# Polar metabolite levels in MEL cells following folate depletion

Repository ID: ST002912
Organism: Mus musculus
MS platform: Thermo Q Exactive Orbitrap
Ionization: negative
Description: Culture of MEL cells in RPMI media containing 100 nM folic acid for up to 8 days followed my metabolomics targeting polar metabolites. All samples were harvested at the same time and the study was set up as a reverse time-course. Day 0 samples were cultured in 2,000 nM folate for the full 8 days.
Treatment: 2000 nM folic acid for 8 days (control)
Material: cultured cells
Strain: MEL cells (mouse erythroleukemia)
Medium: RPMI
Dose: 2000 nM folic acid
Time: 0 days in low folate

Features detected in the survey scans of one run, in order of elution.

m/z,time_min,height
135.971,2.62,3.1e5
159.030,2.62,1.0e5
187.062,2.62,7.7e4
454.319,2.62,7.3e4
206.083,2.62,7.1e4
192.067,2.62,5.6e4
81.046,2.62,3.2e4
122.036,2.62,3.2e4
217.073,2.62,3.1e4
186.078,2.62,2.7e4
247.065,2.65,5.3e4
834.627,2.65,4.3e4
207.140,2.65,3.5e4
293.152,2.65,3.1e4
688.498,2.65,3.1e4
195.103,2.65,2.4e4
131.072,2.67,1.9e5
245.104,2.67,7.2e4
85.005,2.67,5.4e4
101.989,2.67,3.2e4
154.037,2.67,2.7e4
788.530,2.67,2.6e4
169.124,2.67,2.4e4
339.328,2.70,3.2e4
181.088,2.70,3.0e4
371.061,2.72,1.9e5
780.579,2.72,3.1e4
281.177,2.72,3.0e4
83.014,2.74,4.6e5
181.992,2.74,2.3e5
220.066,2.74,1.0e5
160.044,2.74,7.2e4
227.141,2.74,6.8e4
144.112,2.74,3.7e4
170.102,2.74,2.5e4
134.048,2.77,4.5e5
174.017,2.77,7.1e4
296.083,2.77,5.8e4
206.013,2.77,4.9e4
232.925,2.79,3.2e5
154.948,2.79,1.1e5
204.052,2.79,6.1e4
174.955,2.79,5.2e4
111.057,2.79,2.5e4
289.094,2.82,4.2e4
213.114,2.82,2.7e4
112.004,2.82,2.5e4
144.031,2.84,1.8e5
72.009,2.84,1.2e5
72.993,2.84,2.7e4
200.943,2.84,2.7e4
141.067,2.84,2.5e4
115.040,2.87,3.6e5
137.987,2.89,4.0e4
220.888,2.89,2.9e4
117.929,2.92,7.2e4
356.173,2.92,5.8e4
154.960,2.92,3.5e4
699.501,2.92,3.2e4
205.109,2.92,3.1e4
279.125,2.92,2.9e4
229.145,2.92,2.9e4
671.470,2.92,2.4e4
169.051,2.92,2.4e4
233.104,2.94,8.0e4
237.077,2.94,7.8e4
141.020,2.94,4.2e4
154.015,2.94,3.2e4
460.332,2.94,2.8e4
91.030,2.94,2.7e4
116.940,2.94,2.6e4
229.073,2.94,2.4e4
125.036,2.96,8.2e4
188.093,2.96,7.0e4
188.987,2.96,5.6e4
192.043,2.96,5.1e4
182.989,2.96,4.5e4
222.916,2.96,2.7e4
155.047,2.96,2.6e4
127.898,2.96,2.5e4
185.040,2.99,4.2e4
99.045,2.99,4.1e4
126.002,2.99,3.2e4
82.954,2.99,2.7e4
125.025,2.99,2.6e4
157.051,3.01,9.2e4
108.996,3.01,5.0e4
121.076,3.01,3.8e4
185.046,3.01,3.5e4
257.079,3.01,3.1e4
178.051,3.01,2.6e4
134.866,3.01,2.5e4
209.083,3.01,2.4e4
273.092,3.04,1.0e5
125.901,3.04,6.6e4
460.178,3.04,3.5e4
158.083,3.06,1.4e5
243.161,3.06,3.5e4
215.104,3.06,3.5e4
849.611,3.06,2.9e4
211.029,3.06,2.8e4
179.072,3.06,2.4e4
100.946,3.09,6.3e4
85.066,3.09,4.5e4
149.028,3.09,4.4e4
136.052,3.09,4.0e4
148.052,3.09,3.9e4
112.052,3.09,3.0e4
310.176,3.09,2.9e4
235.109,3.09,2.6e4
98.949,3.11,9.3e4
152.535,3.11,6.3e4
105.056,3.11,6.0e4
206.039,3.11,3.2e4
121.077,3.13,3.3e4
133.992,3.13,3.1e4
95.025,3.13,2.8e4
121.033,3.16,8.1e4
156.997,3.16,5.4e4
78.967,3.16,2.5e4
131.035,3.18,1.2e5
162.903,3.18,5.7e4
165.997,3.18,3.7e4
168.078,3.18,2.8e4
161.046,3.21,3.5e5
173.046,3.21,1.1e5
176.021,3.21,1.0e5
145.062,3.21,3.2e4
180.016,3.21,2.6e4
186.114,3.23,1.1e5
375.032,3.23,6.5e4
164.901,3.23,2.9e4
150.002,3.23,2.9e4
178.035,3.23,2.9e4
363.574,3.23,2.5e4
317.115,3.23,2.4e4
127.030,3.26,4.2e5
205.036,3.26,3.3e5
201.125,3.26,4.9e4
148.953,3.26,2.8e4
297.048,3.28,3.1e4
791.535,3.28,2.5e4
137.941,3.31,4.0e5
103.999,3.31,2.3e5
195.906,3.31,5.0e4
183.034,3.31,3.8e4
215.013,3.31,3.3e4
132.049,3.31,2.7e4
244.986,3.31,2.6e4
176.039,3.33,4.9e5
117.056,3.33,3.6e5
232.925,3.33,3.2e5
194.906,3.33,2.5e5
130.015,3.33,1.9e5
154.948,3.33,1.5e5
194.940,3.33,1.1e5
251.130,3.33,2.7e4
146.029,3.35,8.0e4
229.039,3.35,5.1e4
174.013,3.35,3.0e4
308.297,3.35,2.6e4
257.031,3.38,1.5e5
294.905,3.38,3.5e4
174.023,3.38,3.3e4
112.988,3.38,3.3e4
127.004,3.38,3.1e4
144.112,3.38,2.6e4
285.272,3.38,2.6e4
227.104,3.38,2.5e4
142.999,3.38,2.4e4
152.987,3.40,8.5e4
316.027,3.40,4.3e4
135.057,3.40,3.0e4
97.041,3.40,2.9e4
238.073,3.40,2.4e4
146.927,3.43,2.7e4
223.029,3.43,2.7e4
959.027,3.43,2.6e4
125.025,3.43,2.5e4
117.020,3.45,5.5e5
169.000,3.45,4.2e4
281.177,3.45,2.4e4
130.932,3.48,2.7e5
220.029,3.48,6.9e4
392.121,3.48,5.7e4
132.868,3.48,5.4e4
276.019,3.48,3.6e4
162.013,3.48,3.6e4
363.574,3.48,2.9e4
183.067,3.50,4.0e5
116.935,3.50,1.5e5
124.992,3.50,6.6e4
154.038,3.50,3.5e4
321.114,3.50,3.2e4
255.125,3.50,2.9e4
153.067,3.50,2.9e4
114.937,3.53,3.0e5
204.034,3.53,3.3e4
311.224,3.53,3.0e4
139.077,3.53,2.8e4
228.932,3.55,1.4e5
125.901,3.55,8.2e4
764.528,3.55,4.9e4
762.515,3.55,2.7e4
313.240,3.55,2.6e4
85.030,3.57,4.5e5
244.906,3.57,7.5e4
231.136,3.57,5.4e4
144.067,3.57,5.2e4
275.168,3.57,3.1e4
261.150,3.57,3.1e4
194.083,3.57,2.6e4
98.025,3.60,2.4e5
255.089,3.60,1.6e5
145.051,3.60,1.5e5
132.930,3.60,1.3e5
281.090,3.60,9.3e4
138.056,3.60,5.4e4
290.064,3.60,4.8e4
165.056,3.60,2.4e4
227.068,3.62,4.6e4
244.048,3.62,2.9e4
108.046,3.62,2.6e4
111.057,3.65,3.5e4
203.020,3.65,3.1e4
268.047,3.65,2.8e4
82.030,3.65,2.5e4
150.056,3.67,1.0e5
113.000,3.67,4.1e4
185.112,3.67,3.0e4
342.168,3.67,2.9e4
198.151,3.67,2.8e4
86.033,3.67,2.7e4
297.281,3.67,2.4e4
137.941,3.70,3.8e5
137.036,3.70,3.0e5
129.023,3.70,5.7e4
213.012,3.70,3.5e4
115.077,3.72,4.6e5
159.067,3.72,2.8e5
232.925,3.72,1.8e5
147.067,3.72,1.2e5
114.056,3.72,7.7e4
143.035,3.72,4.6e4
169.018,3.72,4.4e4
102.990,3.72,2.7e4
233.925,3.72,2.5e4
310.177,3.72,2.5e4
85.030,3.74,5.3e5
96.978,3.74,4.6e5
191.083,3.74,6.7e4
127.040,3.74,4.3e4
250.037,3.74,3.8e4
185.046,3.74,2.8e4
192.034,3.77,2.9e5
133.992,3.77,1.2e5
125.036,3.77,7.0e4
133.051,3.77,2.6e4
179.072,3.77,2.5e4
153.093,3.77,2.5e4
146.966,3.79,6.9e4
125.900,3.79,6.8e4
289.094,3.79,3.0e4
133.015,3.82,7.3e4
122.025,3.82,7.2e4
109.942,3.82,4.9e4
174.078,3.82,3.1e4
86.000,3.82,2.6e4
177.023,3.84,5.1e4
139.976,3.84,4.7e4
94.950,3.84,3.9e4
260.929,3.84,3.8e4
311.224,3.84,2.5e4
162.078,3.87,8.2e4
297.918,3.87,3.1e4
213.514,3.87,2.8e4
164.036,3.87,2.6e4
470.256,3.87,2.4e4
125.900,3.92,6.2e4
252.088,3.94,1.2e5
185.010,3.94,1.2e5
381.375,3.94,4.2e4
267.146,3.94,2.7e4
272.126,3.96,5.4e4
303.201,3.96,3.8e4
313.175,3.96,2.9e4
115.040,3.99,3.3e5
130.023,3.99,3.0e5
192.104,3.99,3.0e4
252.074,3.99,2.8e4
103.999,4.01,2.8e5
204.067,4.01,9.8e4
129.025,4.01,4.3e4
102.990,4.01,2.6e4
182.932,4.04,8.8e4
193.088,4.04,3.5e4
115.040,4.06,4.3e5
118.023,4.06,2.9e4
154.015,4.06,2.8e4
336.871,4.06,2.5e4
188.940,4.09,3.1e5
155.072,4.09,1.3e5
220.937,4.09,8.2e4
298.157,4.09,7.5e4
134.974,4.09,6.6e4
160.970,4.09,3.8e4
134.865,4.09,3.5e4
238.010,4.09,3.5e4
181.088,4.09,2.8e4
381.233,4.09,2.4e4
245.031,4.11,1.1e5
197.046,4.11,4.0e4
172.098,4.11,3.5e4
256.095,4.14,5.8e4
360.890,4.14,3.7e4
297.154,4.16,3.7e5
125.900,4.16,9.9e4
249.064,4.16,6.4e4
168.082,4.16,6.0e4
257.240,4.16,5.7e4
136.992,4.16,5.5e4
462.193,4.16,4.9e4
250.146,4.16,4.9e4
162.024,4.16,4.2e4
154.051,4.16,2.9e4
86.000,4.16,2.7e4
85.030,4.18,5.3e5
232.925,4.18,2.8e5
311.297,4.18,4.2e4
257.925,4.18,3.9e4
198.078,4.18,3.5e4
180.016,4.18,3.0e4
298.915,4.21,1.1e5
103.040,4.21,1.0e5
187.109,4.21,8.7e4
77.970,4.21,4.6e4
179.036,4.21,4.6e4
150.043,4.21,4.2e4
233.925,4.21,4.0e4
235.135,4.21,3.7e4
150.002,4.21,3.7e4
148.953,4.21,3.6e4
212.003,4.21,3.4e4
225.089,4.21,3.2e4
219.940,4.21,3.0e4
313.240,4.21,3.0e4
201.089,4.23,2.4e5
217.120,4.23,8.1e4
193.087,4.23,3.4e4
310.879,4.23,3.3e4
297.172,4.23,3.0e4
103.004,4.26,3.0e5
107.037,4.26,2.6e5
132.057,4.26,2.2e5
148.052,4.26,1.2e5
258.922,4.26,1.2e5
459.329,4.26,7.9e4
122.036,4.26,7.3e4
120.057,4.26,4.5e4
134.036,4.26,4.3e4
140.036,4.26,4.2e4
82.041,4.26,3.8e4
220.147,4.26,3.3e4
341.197,4.26,3.1e4
153.067,4.26,3.0e4
247.048,4.26,2.8e4
95.025,4.26,2.8e4
110.036,4.26,2.7e4
167.072,4.26,2.6e4
145.087,4.26,2.4e4
134.062,4.28,1.4e5
206.950,4.28,7.1e4
270.253,4.28,6.2e4
276.932,4.28,5.9e4
265.036,4.28,5.0e4
210.114,4.28,3.2e4
253.032,4.28,2.7e4
225.187,4.31,6.4e4
258.147,4.31,5.0e4
101.989,4.31,2.9e4
239.093,4.31,2.9e4
116.940,4.31,2.7e4
310.176,4.31,2.7e4
202.092,4.31,2.4e4
130.023,4.33,3.7e5
198.955,4.33,1.4e5
320.897,4.33,7.4e4
314.137,4.33,6.0e4
223.135,4.33,4.2e4
395.391,4.33,3.8e4
91.030,4.33,3.6e4
95.006,4.33,3.6e4
128.942,4.33,3.4e4
297.048,4.33,3.2e4
166.015,4.33,2.6e4
75.009,4.35,5.1e5
260.130,4.35,2.9e4
181.088,4.35,2.4e4
240.086,4.38,1.4e5
272.884,4.38,3.4e4
